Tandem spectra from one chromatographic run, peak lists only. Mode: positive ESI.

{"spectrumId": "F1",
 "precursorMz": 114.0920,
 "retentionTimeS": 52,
 "mzs": [86.061,100.945,114.093],
 "intensities": [21,26,100]}

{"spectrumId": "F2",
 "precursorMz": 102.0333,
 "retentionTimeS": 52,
 "mzs": [79.019,84.957,85.001,88.023,91.033,91.870,97.028,99.026],
 "intensities": [43,12,9,100,24,7,14,20]}

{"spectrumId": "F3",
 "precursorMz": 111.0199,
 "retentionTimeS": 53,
 "mzs": [79.020,87.007,88.004,88.023,91.031,97.028,98.011,99.016,100.008,100.030],
 "intensities": [99,47,50,54,32,100,39,44,41,52]}

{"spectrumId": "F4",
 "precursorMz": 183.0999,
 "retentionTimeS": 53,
 "mzs": [97.970,101.953,117.977,125.063,141.958,159.972,165.092,170.033,177.980,183.098],
 "intensities": [64,26,39,52,100,83,42,28,61,80]}

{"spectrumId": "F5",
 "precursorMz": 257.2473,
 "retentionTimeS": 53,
 "mzs": [109.112,167.025,170.046,175.142,197.112,201.218,204.979,216.031,222.078,257.249],
 "intensities": [44,38,54,42,46,51,48,52,59,100]}

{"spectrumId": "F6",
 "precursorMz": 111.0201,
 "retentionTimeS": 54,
 "mzs": [79.015,86.976,88.024,89.027,91.014,96.008,97.016,97.030,99.017,100.009],
 "intensities": [89,77,90,100,66,85,18,81,85,29]}

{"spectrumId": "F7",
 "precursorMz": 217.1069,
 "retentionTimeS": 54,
 "mzs": [95.047,121.064,128.984,132.984,137.102,156.996,183.099,203.057,204.046,217.103],
 "intensities": [30,31,36,40,37,33,38,30,35,100]}

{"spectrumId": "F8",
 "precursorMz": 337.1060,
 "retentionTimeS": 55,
 "mzs": [115.076,150.128,189.125,194.908,199.137,203.054,222.969,309.269,319.186,337.104],
 "intensities": [35,23,26,27,31,25,28,25,26,100]}

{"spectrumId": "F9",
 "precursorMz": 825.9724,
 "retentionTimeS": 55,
 "mzs": [216.954,248.916,333.905,367.155,467.900,469.947,564.906,568.104,711.970,825.966],
 "intensities": [13,14,13,14,13,14,14,13,13,100]}

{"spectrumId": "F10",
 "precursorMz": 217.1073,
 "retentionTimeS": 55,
 "mzs": [125.093,137.025,159.107,163.106,194.977,198.035,199.040,201.153,212.213,217.108],
 "intensities": [43,45,50,42,50,40,41,47,42,100]}

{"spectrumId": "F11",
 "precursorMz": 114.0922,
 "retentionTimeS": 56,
 "mzs": [86.059,94.042,114.094],
 "intensities": [30,35,100]}

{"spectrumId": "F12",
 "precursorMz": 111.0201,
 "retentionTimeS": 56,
 "mzs": [87.004,88.022,89.005,90.008,97.031,98.008,99.015,100.035,102.034,106.016],
 "intensities": [70,100,48,47,50,43,48,56,58,51]}

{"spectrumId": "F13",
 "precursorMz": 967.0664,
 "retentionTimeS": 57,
 "mzs": [518.989,588.872,669.936,713.931,732.901,776.716,889.683,922.004,923.009,924.023],
 "intensities": [21,25,25,19,18,19,25,100,36,20]}

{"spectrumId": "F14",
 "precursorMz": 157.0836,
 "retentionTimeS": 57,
 "mzs": [95.976,106.994,107.008,113.053,128.020,128.958,138.035,157.083],
 "intensities": [44,35,58,38,29,27,32,100]}

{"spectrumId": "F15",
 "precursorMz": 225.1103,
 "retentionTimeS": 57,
 "mzs": [85.104,91.052,99.040,109.095,143.956,167.033,180.947,195.133,207.137,225.110],
 "intensities": [42,45,42,57,39,38,34,35,53,100]}

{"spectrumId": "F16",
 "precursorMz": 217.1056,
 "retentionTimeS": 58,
 "mzs": [110.097,135.077,144.022,155.037,171.078,175.943,176.020,182.124,183.122,217.105],
 "intensities": [27,28,35,27,34,28,34,37,31,100]}

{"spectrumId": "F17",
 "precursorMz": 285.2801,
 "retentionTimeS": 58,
 "mzs": [125.098,170.072,182.162,204.065,209.161,209.771,252.050,261.902,263.027,285.278],
 "intensities": [58,50,71,54,55,56,71,65,51,100]}

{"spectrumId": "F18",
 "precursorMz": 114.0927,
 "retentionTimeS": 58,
 "mzs": [86.057,88.971,97.032,114.091],
 "intensities": [24,17,28,100]}

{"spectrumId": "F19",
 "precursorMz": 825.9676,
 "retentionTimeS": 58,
 "mzs": [228.116,236.983,265.940,286.901,352.878,362.123,369.045,595.518,599.019,825.964],
 "intensities": [24,24,25,26,20,27,20,21,20,100]}

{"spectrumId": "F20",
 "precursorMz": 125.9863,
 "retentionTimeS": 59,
 "mzs": [83.048,90.016,106.024,106.991,108.985,109.000,110.012,115.025,117.019,118.016],
 "intensities": [52,54,75,55,38,57,28,100,64,54]}

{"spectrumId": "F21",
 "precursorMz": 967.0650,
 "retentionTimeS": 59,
 "mzs": [228.158,339.947,405.021,580.864,616.985,714.586,750.021,790.001,922.013,923.140],
 "intensities": [35,29,32,32,28,28,34,32,100,28]}

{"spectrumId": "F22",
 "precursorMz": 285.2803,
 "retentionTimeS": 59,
 "mzs": [133.097,145.117,153.127,208.079,217.124,225.099,227.203,233.072,244.020,285.279],
 "intensities": [40,42,43,49,47,44,46,57,49,100]}

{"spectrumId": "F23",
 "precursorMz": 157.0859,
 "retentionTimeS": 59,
 "mzs": [116.976,118.029,121.097,123.027,127.044,137.013,137.028,139.019,147.018,157.083],
 "intensities": [37,33,27,27,35,34,35,30,41,100]}

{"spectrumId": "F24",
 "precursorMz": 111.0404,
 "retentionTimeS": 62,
 "mzs": [87.003,88.025,96.011,97.028,98.029,99.010,99.024,100.011,100.033,109.016],
 "intensities": [100,38,38,38,30,32,45,33,55,36]}

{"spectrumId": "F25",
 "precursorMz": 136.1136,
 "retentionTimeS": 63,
 "mzs": [97.989,113.032,117.957,124.989,136.113],
 "intensities": [19,21,18,3,100]}

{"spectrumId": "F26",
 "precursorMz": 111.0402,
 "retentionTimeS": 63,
 "mzs": [78.002,81.977,97.027,99.015,100.005,100.019,100.063,102.039,111.039],
 "intensities": [62,7,61,100,24,59,58,12,39]}

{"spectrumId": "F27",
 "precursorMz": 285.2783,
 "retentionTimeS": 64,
 "mzs": [95.083,111.119,112.018,217.068,239.130,244.023,255.058,267.158,268.054,285.280],
 "intensities": [100,50,52,46,42,46,43,41,42,49]}

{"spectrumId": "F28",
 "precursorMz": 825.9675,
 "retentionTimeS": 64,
 "mzs": [272.096,273.882,339.104,449.926,469.917,483.299,569.143,581.940,733.516,825.965],
 "intensities": [18,25,23,20,20,21,19,18,18,100]}

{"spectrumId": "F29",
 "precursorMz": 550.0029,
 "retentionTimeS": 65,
 "mzs": [261.049,299.930,300.985,421.507,527.008,527.475,528.519,528.979,537.004,537.495],
 "intensities": [51,51,46,56,100,52,57,83,55,44]}

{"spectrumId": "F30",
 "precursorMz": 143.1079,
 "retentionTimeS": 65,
 "mzs": [84.961,97.966,107.089,115.072,117.977,124.973,125.092,140.025,140.056,143.109],
 "intensities": [58,33,36,28,29,40,100,43,39,47]}

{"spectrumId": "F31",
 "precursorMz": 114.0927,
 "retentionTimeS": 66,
 "mzs": [86.069,88.024,93.022,109.037,114.092],
 "intensities": [8,9,10,13,100]}

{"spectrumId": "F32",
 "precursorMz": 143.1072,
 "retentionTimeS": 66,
 "mzs": [84.959,85.065,100.025,112.040,120.039,125.062,125.095,125.985,126.970,143.109],
 "intensities": [77,66,44,49,66,40,100,39,34,77]}

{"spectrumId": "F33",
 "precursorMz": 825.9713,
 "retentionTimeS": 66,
 "mzs": [245.890,263.915,449.897,464.943,573.548,581.008,584.938,747.924,821.968,825.967],
 "intensities": [45,25,27,26,27,32,24,24,25,100]}

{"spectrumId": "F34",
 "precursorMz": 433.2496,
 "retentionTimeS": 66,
 "mzs": [132.110,154.997,205.019,228.119,229.140,230.119,251.122,283.031,313.056,409.032],
 "intensities": [30,23,23,100,27,25,24,25,26,25]}

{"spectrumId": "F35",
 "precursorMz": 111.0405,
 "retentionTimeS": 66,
 "mzs": [79.018,82.022,87.002,88.003,88.021,93.041,98.961,99.015,100.037,111.043],
 "intensities": [48,33,55,41,100,44,20,58,59,35]}

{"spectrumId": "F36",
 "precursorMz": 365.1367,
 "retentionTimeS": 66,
 "mzs": [183.097,195.069,207.104,209.076,281.132,283.929,300.198,327.211,341.005,365.135],
 "intensities": [40,38,38,36,39,36,36,36,39,100]}

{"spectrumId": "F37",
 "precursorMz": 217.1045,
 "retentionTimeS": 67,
 "mzs": [97.107,125.988,128.985,154.992,159.052,193.017,195.066,198.085,206.074,217.104],
 "intensities": [19,17,16,17,11,16,18,15,15,100]}

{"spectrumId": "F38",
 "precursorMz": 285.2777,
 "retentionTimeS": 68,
 "mzs": [98.107,103.071,107.969,197.134,211.973,219.992,228.245,242.137,265.268,285.281],
 "intensities": [36,35,47,40,42,38,39,44,49,100]}

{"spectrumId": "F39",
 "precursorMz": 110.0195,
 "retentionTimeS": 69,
 "mzs": [83.936,84.960,87.003,88.001,88.022,97.026,97.985,98.015,99.018,101.141],
 "intensities": [32,28,41,36,100,93,38,30,70,35]}

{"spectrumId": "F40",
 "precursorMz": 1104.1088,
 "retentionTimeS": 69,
 "mzs": [181.081,183.101,184.096,389.099,461.991,608.997,612.179,711.455,721.582,746.449],
 "intensities": [18,100,33,14,20,16,19,20,19,21]}

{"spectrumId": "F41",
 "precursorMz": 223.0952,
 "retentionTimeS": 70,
 "mzs": [97.971,102.910,121.101,121.832,131.970,159.966,180.957,189.144,207.084,223.093],
 "intensities": [100,43,71,66,47,71,57,51,55,88]}

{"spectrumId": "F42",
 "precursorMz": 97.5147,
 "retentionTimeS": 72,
 "mzs": [77.999,86.009],
 "intensities": [69,100]}

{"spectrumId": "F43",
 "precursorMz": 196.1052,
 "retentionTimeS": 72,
 "mzs": [107.080,108.081,110.005,125.060,132.969,136.080,154.072,165.051,184.052,185.069],
 "intensities": [79,79,90,92,85,84,93,90,92,100]}

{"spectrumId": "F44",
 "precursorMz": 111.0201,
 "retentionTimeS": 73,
 "mzs": [79.016,88.023,97.026,100.009,106.036,109.026],
 "intensities": [100,48,52,53,68,41]}

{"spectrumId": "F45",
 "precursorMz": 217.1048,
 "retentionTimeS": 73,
 "mzs": [136.078,147.114,157.080,177.003,177.955,183.104,199.089,199.134,207.021,217.103],
 "intensities": [44,56,44,44,42,41,57,53,42,100]}

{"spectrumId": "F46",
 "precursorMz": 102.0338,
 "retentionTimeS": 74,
 "mzs": [79.018,82.020,84.960,88.022,89.027,94.040,97.029,97.863,100.034],
 "intensities": [100,23,16,53,20,17,59,21,22]}

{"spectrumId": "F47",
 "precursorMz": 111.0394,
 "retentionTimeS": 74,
 "mzs": [79.017,87.005,88.026,97.006,97.030,99.012,99.103,100.013,111.039],
 "intensities": [98,95,68,88,77,90,47,100,81]}

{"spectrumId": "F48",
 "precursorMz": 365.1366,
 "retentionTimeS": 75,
 "mzs": [140.112,179.069,181.046,183.105,201.077,207.061,220.870,263.043,269.051,305.254],
 "intensities": [92,80,74,85,88,80,80,91,80,100]}

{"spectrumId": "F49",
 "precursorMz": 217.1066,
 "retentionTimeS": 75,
 "mzs": [114.987,151.146,165.092,171.010,176.953,187.031,194.047,197.044,199.098,199.128],
 "intensities": [91,97,70,88,72,80,95,73,100,70]}

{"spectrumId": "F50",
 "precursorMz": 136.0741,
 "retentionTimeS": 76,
 "mzs": [87.934,89.059,104.027,114.065,116.971,117.990,125.000,136.072],
 "intensities": [68,13,56,70,51,41,37,100]}

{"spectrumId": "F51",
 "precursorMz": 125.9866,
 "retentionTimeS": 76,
 "mzs": [84.960,107.084,115.027,124.036],
 "intensities": [100,41,41,63]}

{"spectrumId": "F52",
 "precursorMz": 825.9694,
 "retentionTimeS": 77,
 "mzs": [110.055,183.912,245.892,337.902,358.900,395.014,469.926,582.933,723.048,825.961],
 "intensities": [14,13,14,13,16,17,17,16,13,100]}

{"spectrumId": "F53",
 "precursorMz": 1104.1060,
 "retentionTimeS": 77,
 "mzs": [181.082,183.098,184.102,185.096,558.063,584.962,588.940,807.883,864.428,944.007],
 "intensities": [31,100,41,30,32,30,27,26,28,34]}

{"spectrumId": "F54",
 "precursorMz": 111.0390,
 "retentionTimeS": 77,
 "mzs": [77.996,88.022,90.010,97.027,99.010,100.035,101.015,108.021,109.022,109.037],
 "intensities": [86,64,39,74,49,100,68,35,14,17]}

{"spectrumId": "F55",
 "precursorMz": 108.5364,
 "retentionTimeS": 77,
 "mzs": [89.507,90.526,96.013,98.512,106.512],
 "intensities": [43,19,53,100,34]}

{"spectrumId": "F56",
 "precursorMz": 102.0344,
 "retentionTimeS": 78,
 "mzs": [79.017,84.960,88.022,90.871,91.026,91.052,97.029,100.025],
 "intensities": [83,18,100,6,40,10,39,18]}

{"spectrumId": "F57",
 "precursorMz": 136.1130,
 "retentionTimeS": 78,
 "mzs": [106.989,109.110,120.004,125.967,136.112],
 "intensities": [44,55,56,66,100]}

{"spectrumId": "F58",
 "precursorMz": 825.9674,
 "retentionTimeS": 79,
 "mzs": [144.110,248.916,249.893,267.086,569.969,583.971,693.915,693.950,695.944,825.968],
 "intensities": [23,23,26,23,25,23,23,33,23,100]}

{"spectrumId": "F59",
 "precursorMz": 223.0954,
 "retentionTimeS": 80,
 "mzs": [98.967,136.931,141.957,149.027,150.015,182.981,183.103,187.050,198.968,223.094],
 "intensities": [44,49,46,45,39,48,44,48,44,100]}

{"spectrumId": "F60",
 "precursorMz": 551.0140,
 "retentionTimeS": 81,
 "mzs": [113.963,307.239,313.216,470.983,526.992,528.006,528.993,529.973,531.477,539.009],
 "intensities": [66,58,77,62,81,100,91,66,59,72]}

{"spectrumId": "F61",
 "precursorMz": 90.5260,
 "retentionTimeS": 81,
 "mzs": [79.018,79.068,79.091,82.025,88.025],
 "intensities": [36,13,13,26,100]}

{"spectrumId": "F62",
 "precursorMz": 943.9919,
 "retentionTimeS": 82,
 "mzs": [170.976,422.026,461.264,489.479,544.438,660.159,690.971,860.944,940.966,943.994],
 "intensities": [22,21,32,24,27,19,20,20,31,100]}

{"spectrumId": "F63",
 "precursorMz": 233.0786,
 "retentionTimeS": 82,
 "mzs": [115.079,151.075,157.090,179.067,187.990,195.898,199.098,211.990,217.144,233.075],
 "intensities": [45,28,28,37,30,30,56,30,37,100]}

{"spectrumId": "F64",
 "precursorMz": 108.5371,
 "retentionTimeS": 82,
 "mzs": [89.508,97.515,98.512,99.534,99.621],
 "intensities": [43,35,100,18,10]}

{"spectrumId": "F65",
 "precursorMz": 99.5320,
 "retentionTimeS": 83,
 "mzs": [79.016,88.020,88.067,88.997,90.949,91.031,97.011],
 "intensities": [93,83,17,46,68,100,87]}

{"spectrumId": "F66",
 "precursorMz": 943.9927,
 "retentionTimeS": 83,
 "mzs": [239.114,271.906,432.776,498.693,575.800,688.274,736.899,773.668,923.022,943.986],
 "intensities": [17,11,13,15,13,12,12,12,12,100]}

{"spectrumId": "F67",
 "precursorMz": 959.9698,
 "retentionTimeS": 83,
 "mzs": [311.973,498.658,499.800,504.930,653.126,673.474,704.999,945.704,957.980,959.977],
 "intensities": [66,57,53,58,51,53,54,52,82,100]}

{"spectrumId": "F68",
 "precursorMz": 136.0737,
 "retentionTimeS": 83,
 "mzs": [89.059,108.995,116.984,121.088,124.049,136.073],
 "intensities": [82,59,65,100,41,78]}

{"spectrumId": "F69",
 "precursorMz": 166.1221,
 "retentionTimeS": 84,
 "mzs": [100.037,101.059,125.995,130.961,139.038,142.972,148.113,149.090,162.015,166.121],
 "intensities": [52,50,54,42,50,43,60,47,55,100]}

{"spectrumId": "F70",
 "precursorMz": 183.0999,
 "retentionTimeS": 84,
 "mzs": [93.076,97.971,124.054,141.092,141.957,141.991,143.080,143.959,161.973,183.099],
 "intensities": [9,9,9,9,30,8,11,16,14,100]}

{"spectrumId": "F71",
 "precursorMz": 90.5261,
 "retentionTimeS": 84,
 "mzs": [79.016,80.017,88.023],
 "intensities": [32,33,100]}

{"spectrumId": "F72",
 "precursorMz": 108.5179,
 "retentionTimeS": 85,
 "mzs": [86.004,89.507,90.822,97.518,98.513,99.009],
 "intensities": [51,50,34,48,100,53]}

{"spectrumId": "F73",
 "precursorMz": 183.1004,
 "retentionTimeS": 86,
 "mzs": [97.970,113.961,141.959,143.030,143.961,155.061,159.072,159.969,161.973,183.099],
 "intensities": [18,27,21,14,22,13,13,40,13,100]}

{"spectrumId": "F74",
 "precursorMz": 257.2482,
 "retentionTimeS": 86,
 "mzs": [97.071,155.148,173.154,183.070,210.096,215.935,234.969,240.125,246.061,257.249],
 "intensities": [37,33,36,33,28,34,33,32,36,100]}

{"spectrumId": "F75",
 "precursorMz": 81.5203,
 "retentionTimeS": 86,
 "mzs": [79.019],
 "intensities": [100]}

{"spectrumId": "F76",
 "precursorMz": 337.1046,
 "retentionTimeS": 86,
 "mzs": [115.010,131.068,149.056,181.054,221.231,223.097,258.073,284.993,335.215,337.105],
 "intensities": [19,26,23,29,25,18,28,21,22,100]}

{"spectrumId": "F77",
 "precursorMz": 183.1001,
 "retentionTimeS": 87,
 "mzs": [97.969,100.051,113.962,125.058,131.975,141.957,159.968,165.090,173.083,183.099],
 "intensities": [26,13,13,16,13,57,31,11,12,100]}

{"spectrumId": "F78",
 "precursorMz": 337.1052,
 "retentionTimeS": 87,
 "mzs": [133.088,139.049,224.115,227.098,240.872,244.064,275.098,331.212,335.193,337.101],
 "intensities": [44,43,38,43,38,45,39,38,46,100]}

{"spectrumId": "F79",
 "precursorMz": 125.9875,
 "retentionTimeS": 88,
 "mzs": [84.959,102.972,108.983,109.103,125.990],
 "intensities": [100,50,8,38,42]}

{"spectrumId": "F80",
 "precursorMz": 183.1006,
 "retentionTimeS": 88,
 "mzs": [97.969,116.969,125.060,125.990,131.972,141.958,159.971,163.030,179.003,183.099],
 "intensities": [11,9,9,15,10,31,19,9,10,100]}

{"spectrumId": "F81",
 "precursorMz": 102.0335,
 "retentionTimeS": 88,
 "mzs": [79.016,82.020,84.959,88.024,91.035,97.026],
 "intensities": [89,19,29,100,40,28]}

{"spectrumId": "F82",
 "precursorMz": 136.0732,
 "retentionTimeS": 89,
 "mzs": [107.084,115.968,121.086,122.089,124.054,125.004,126.048,136.074],
 "intensities": [45,22,9,37,55,30,36,100]}

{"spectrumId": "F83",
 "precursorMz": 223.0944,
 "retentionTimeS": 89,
 "mzs": [113.980,114.946,137.008,155.980,183.116,183.922,195.016,205.127,216.968,223.092],
 "intensities": [39,48,40,34,34,37,46,32,40,100]}

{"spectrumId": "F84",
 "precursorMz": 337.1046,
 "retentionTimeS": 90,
 "mzs": [98.983,111.117,137.050,151.036,165.136,183.092,272.011,315.078,335.183,337.103],
 "intensities": [49,44,44,45,50,48,44,50,55,100]}

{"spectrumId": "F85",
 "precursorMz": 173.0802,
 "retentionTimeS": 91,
 "mzs": [93.072,102.063,114.097,126.972,132.002,133.971,155.069,155.107,159.042,173.077],
 "intensities": [52,56,48,53,55,64,51,56,62,100]}

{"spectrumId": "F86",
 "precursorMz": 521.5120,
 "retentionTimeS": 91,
 "mzs": [201.040,285.171,323.116,337.069,345.163,383.073,478.259,498.495,503.340,508.492],
 "intensities": [46,50,50,48,42,61,44,100,44,50]}

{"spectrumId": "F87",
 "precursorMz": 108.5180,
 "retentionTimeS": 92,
 "mzs": [87.000,95.027,97.487,97.515,98.512,100.505],
 "intensities": [31,37,9,55,100,41]}

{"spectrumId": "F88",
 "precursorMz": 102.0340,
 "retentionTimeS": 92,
 "mzs": [79.017,80.016,84.960,88.021,88.922,97.031],
 "intensities": [100,18,14,59,4,23]}

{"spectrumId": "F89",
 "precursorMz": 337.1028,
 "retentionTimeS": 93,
 "mzs": [190.108,223.091,225.086,227.065,245.075,258.182,295.212,297.041,333.138,337.106],
 "intensities": [41,79,46,45,46,44,54,46,71,100]}

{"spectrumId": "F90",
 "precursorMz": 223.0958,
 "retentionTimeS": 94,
 "mzs": [113.070,117.079,127.040,159.964,161.127,171.083,200.087,203.040,216.958,223.095],
 "intensities": [44,32,34,35,34,35,34,35,39,100]}

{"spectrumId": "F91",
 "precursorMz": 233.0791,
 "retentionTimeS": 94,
 "mzs": [95.085,171.005,171.109,181.051,185.079,187.974,193.084,213.098,229.998,233.076],
 "intensities": [24,26,22,22,23,37,36,23,22,100]}

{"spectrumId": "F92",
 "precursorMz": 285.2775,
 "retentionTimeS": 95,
 "mzs": [137.059,144.093,194.003,194.039,200.104,240.032,243.998,244.898,245.976,285.280],
 "intensities": [32,45,45,38,35,42,37,37,33,100]}

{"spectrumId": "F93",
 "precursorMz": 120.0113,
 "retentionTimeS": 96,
 "mzs": [78.985,96.999,118.137,120.009],
 "intensities": [36,75,11,100]}

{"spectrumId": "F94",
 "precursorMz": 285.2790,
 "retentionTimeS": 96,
 "mzs": [89.061,95.087,122.071,131.005,141.089,205.070,231.095,258.985,263.011,273.023],
 "intensities": [72,74,77,78,80,100,65,65,72,67]}

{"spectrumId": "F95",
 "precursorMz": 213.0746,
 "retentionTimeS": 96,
 "mzs": [111.043,125.987,137.099,139.071,144.007,149.095,171.047,183.920,185.031,213.078],
 "intensities": [58,58,46,50,54,49,66,50,54,100]}

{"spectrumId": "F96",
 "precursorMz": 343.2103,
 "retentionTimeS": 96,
 "mzs": [135.065,163.080,183.099,184.105,192.078,195.099,217.071,245.080,317.024,325.148],
 "intensities": [40,43,100,65,35,32,30,32,39,31]}

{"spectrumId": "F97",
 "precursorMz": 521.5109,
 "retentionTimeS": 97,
 "mzs": [160.993,175.058,238.958,258.035,296.082,320.047,480.486,498.490,499.685,500.469],
 "intensities": [23,22,26,25,25,26,23,100,21,28]}

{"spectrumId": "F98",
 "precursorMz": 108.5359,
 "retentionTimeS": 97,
 "mzs": [87.003,98.017],
 "intensities": [100,62]}

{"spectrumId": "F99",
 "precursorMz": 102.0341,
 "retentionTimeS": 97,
 "mzs": [79.019,79.055,80.005,84.957,88.024,91.025,97.026,97.120],
 "intensities": [100,6,9,27,28,57,23,9]}

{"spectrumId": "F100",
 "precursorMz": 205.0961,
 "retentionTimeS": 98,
 "mzs": [97.101,132.082,139.059,146.057,158.115,162.000,170.062,187.102,188.070,189.072],
 "intensities": [27,23,25,35,26,22,28,33,100,49]}

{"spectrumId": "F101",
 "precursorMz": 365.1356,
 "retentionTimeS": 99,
 "mzs": [183.100,205.107,250.089,263.883,272.109,278.071,317.202,332.717,337.161,343.066],
 "intensities": [100,83,68,59,59,73,71,65,69,59]}

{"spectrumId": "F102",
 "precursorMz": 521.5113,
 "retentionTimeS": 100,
 "mzs": [247.928,291.083,338.111,359.062,423.954,451.499,469.016,498.492,498.996,507.490],
 "intensities": [54,41,38,52,57,42,39,96,77,100]}

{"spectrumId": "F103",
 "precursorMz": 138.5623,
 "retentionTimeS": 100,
 "mzs": [93.033,126.041,135.005,137.025],
 "intensities": [39,40,100,73]}

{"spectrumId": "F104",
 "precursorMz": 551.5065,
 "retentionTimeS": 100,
 "mzs": [93.015,115.954,132.050,386.474,391.927,526.992,527.986,529.001,535.264,536.988],
 "intensities": [42,50,47,53,41,52,100,40,44,60]}

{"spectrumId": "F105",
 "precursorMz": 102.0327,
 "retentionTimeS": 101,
 "mzs": [79.018,82.022,85.063,87.971,88.023,91.026,92.907,97.029,100.032,100.071],
 "intensities": [85,12,9,12,100,11,5,49,38,6]}

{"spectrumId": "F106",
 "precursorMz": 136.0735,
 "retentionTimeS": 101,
 "mzs": [95.091,117.957,118.960,128.053,134.100],
 "intensities": [100,73,73,95,75]}

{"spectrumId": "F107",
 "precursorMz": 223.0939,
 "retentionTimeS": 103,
 "mzs": [105.026,141.959,159.967,180.136,182.987,184.103,205.937,206.083,216.968,223.095],
 "intensities": [35,65,39,35,33,34,34,35,39,100]}

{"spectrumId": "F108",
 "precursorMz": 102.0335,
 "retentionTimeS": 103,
 "mzs": [79.017,79.903,82.020,84.957,88.022,91.023,97.030,100.033],
 "intensities": [100,6,18,16,57,17,42,20]}

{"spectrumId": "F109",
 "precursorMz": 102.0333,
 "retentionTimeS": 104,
 "mzs": [79.018,88.023,97.030],
 "intensities": [52,100,37]}

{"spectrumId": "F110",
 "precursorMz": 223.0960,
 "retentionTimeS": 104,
 "mzs": [111.085,139.080,145.105,159.964,160.983,180.126,193.034,205.121,207.140,223.095],
 "intensities": [71,65,67,89,59,69,57,57,100,76]}

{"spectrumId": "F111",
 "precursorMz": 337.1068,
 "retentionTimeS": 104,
 "mzs": [159.082,161.054,206.094,224.097,252.079,277.221,315.050,316.854,319.273,319.915],
 "intensities": [77,71,61,73,100,65,89,60,90,77]}

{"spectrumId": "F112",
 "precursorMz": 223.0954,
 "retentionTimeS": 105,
 "mzs": [81.080,141.957,142.977,159.967,165.128,181.089,182.986,198.957,199.008,223.094],
 "intensities": [32,36,41,30,29,30,33,28,30,100]}

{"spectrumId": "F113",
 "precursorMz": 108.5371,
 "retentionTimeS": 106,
 "mzs": [77.997,89.506,97.515,98.513],
 "intensities": [27,27,21,100]}

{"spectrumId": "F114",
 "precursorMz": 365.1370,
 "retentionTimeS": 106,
 "mzs": [135.042,164.096,192.998,195.058,206.909,209.117,321.184,322.258,323.216,333.133],
 "intensities": [75,98,100,57,68,65,85,68,71,100]}

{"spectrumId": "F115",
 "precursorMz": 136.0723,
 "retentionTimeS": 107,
 "mzs": [91.055,100.995,116.009,116.093,117.959,136.069],
 "intensities": [46,48,36,7,41,100]}

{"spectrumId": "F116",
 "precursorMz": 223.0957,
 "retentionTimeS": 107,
 "mzs": [79.024,95.085,139.971,141.958,154.018,167.028,181.928,192.040,193.084,223.096],
 "intensities": [22,29,24,27,24,23,22,24,22,100]}

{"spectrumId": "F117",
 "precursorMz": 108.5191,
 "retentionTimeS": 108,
 "mzs": [77.000,86.510,88.504,89.009,97.515,98.511],
 "intensities": [39,47,34,10,80,100]}

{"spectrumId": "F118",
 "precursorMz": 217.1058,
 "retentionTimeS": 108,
 "mzs": [97.103,125.058,131.956,160.060,174.966,174.989,176.007,198.088,199.098,199.136],
 "intensities": [68,45,43,46,45,43,47,42,42,100]}

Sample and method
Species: Homo sapiens
Mass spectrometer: maXis
Sample: method: maXis Impact, ESI positive; time: 4 months after first collection (Time2); extract: ethanol-water (1:1); material: phone surface swab
Title: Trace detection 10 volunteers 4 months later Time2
